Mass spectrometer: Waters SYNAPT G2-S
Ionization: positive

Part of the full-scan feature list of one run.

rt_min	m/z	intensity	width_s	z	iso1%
5.11	112.076	4.9e2	13	-	-
5.14	228.145	1.4e3	6	-	-
5.14	684.200	1.1e3	21	-	-
5.14	162.112	1.1e3	7	-	-
5.14	285.153	1.0e3	7	-	-
5.14	486.501	9.9e2	26	-	-
5.14	255.073	9.5e2	14	-	-
5.14	373.217	7.1e2	4	-	-
5.14	158.117	5.9e2	15	-	-
5.14	473.081	5.6e2	5	-	-
5.14	171.077	5.1e2	17	-	-
5.14	439.172	5.1e2	12	-	-
5.16	157.097	1.8e3	10	-	-
5.16	138.055	1.1e3	12	-	-
5.16	144.138	9.1e2	12	-	-
5.16	271.059	8.8e2	6	-	-
5.16	255.133	5.7e2	6	-	-
5.18	273.075	1.0e3	3	1	19
5.18	124.087	9.6e2	8	-	-
5.18	254.101	7.4e2	7	-	-
5.18	791.045	5.7e2	10	-	-
5.18	202.026	5.4e2	8	-	-
5.18	118.087	5.1e2	11	-	-
5.19	139.050	1.8e3	6	-	-
5.19	268.164	9.1e2	7	1	26
5.19	781.143	7.3e2	23	-	-
5.19	121.039	6.2e2	6	-	-
5.19	759.219	6.2e2	19	-	-
5.19	685.201	6.2e2	20	1	44
5.21	832.236	7.1e2	12	-	-
5.21	268.299	6.3e2	26	-	-
5.21	168.044	6.1e2	4	-	-
5.21	242.158	5.3e2	14	-	-
5.21	283.139	5.3e2	11	-	-
5.21	146.060	5.0e2	7	-	-
5.23	539.019	2.2e3	13	1	18
5.23	206.102	1.7e3	15	-	-
5.23	341.105	1.5e3	9	-	-
5.23	253.128	1.5e3	7	-	-
5.23	163.969	1.0e3	15	-	-
5.23	664.032	8.4e2	5	1	39
5.23	294.179	6.1e2	7	-	-
5.23	686.198	5.0e2	15	-	-
5.24	376.049	2.1e3	6	-	-
5.24	789.047	2.0e3	8	-	-
5.24	501.064	1.9e3	6	-	-
5.24	251.036	1.8e3	6	-	-
5.24	241.117	1.6e3	6	-	-
5.24	378.056	1.4e3	9	-	-
5.24	163.977	1.3e3	14	-	-
5.24	626.079	1.1e3	5	-	-
5.24	811.028	9.9e2	5	1	27
5.24	165.054	9.3e2	5	-	-
5.24	188.091	7.7e2	6	-	-
5.24	758.219	7.7e2	21	-	-
5.24	245.148	5.5e2	8	-	-
5.26	398.031	1.7e3	6	-	-
5.26	104.070	1.1e3	5	-	-
5.26	239.099	7.8e2	5	-	-
5.26	143.081	7.0e2	4	-	-
5.28	148.004	2.2e3	4	-	-
5.28	332.955	1.8e3	3	-	-
5.28	273.018	1.5e3	4	-	-
5.30	362.083	2.3e3	4	1	14
5.30	218.087	1.8e3	4	-	-
5.30	321.114	1.5e3	5	-	-
5.30	186.052	1.4e3	5	-	-
5.30	196.105	1.2e3	5	-	-
5.30	178.095	9.8e2	4	-	-
5.31	202.969	2.5e3	11	-	-
5.31	548.070	2.1e3	7	1	24
5.31	226.045	2.0e3	6	-	-
5.31	344.983	1.9e3	6	-	-
5.31	120.966	1.5e3	6	-	-
5.31	808.998	1.4e3	3	-	-
5.31	403.048	1.0e3	7	-	-
5.31	262.981	1.0e3	8	-	-
5.31	603.959	9.4e2	4	-	-
5.31	466.068	7.0e2	8	-	-
5.31	130.086	6.3e2	6	-	-
5.33	448.976	2.8e3	10	-	-
5.33	595.972	2.2e3	9	-	-
5.33	694.985	1.9e3	9	1	23
5.33	612.981	1.9e3	5	-	-
5.33	256.066	1.4e3	9	-	-
5.33	829.002	1.1e3	7	-	-
5.33	818.967	9.4e2	7	-	-
5.33	366.974	7.6e2	10	-	-
5.33	767.961	7.4e2	8	-	-
5.33	734.056	7.3e2	7	-	-
5.33	508.988	7.1e2	5	-	-
5.33	731.064	6.9e2	4	-	-
5.33	736.969	6.2e2	5	-	-
5.33	712.077	6.1e2	5	-	-
5.33	794.073	5.7e2	5	-	-
5.33	672.999	5.0e2	4	-	-
5.35	702.972	2.5e3	11	-	-
5.35	776.986	2.0e3	10	1	26
5.35	636.973	1.7e3	6	-	-
5.35	677.974	1.6e3	8	-	-
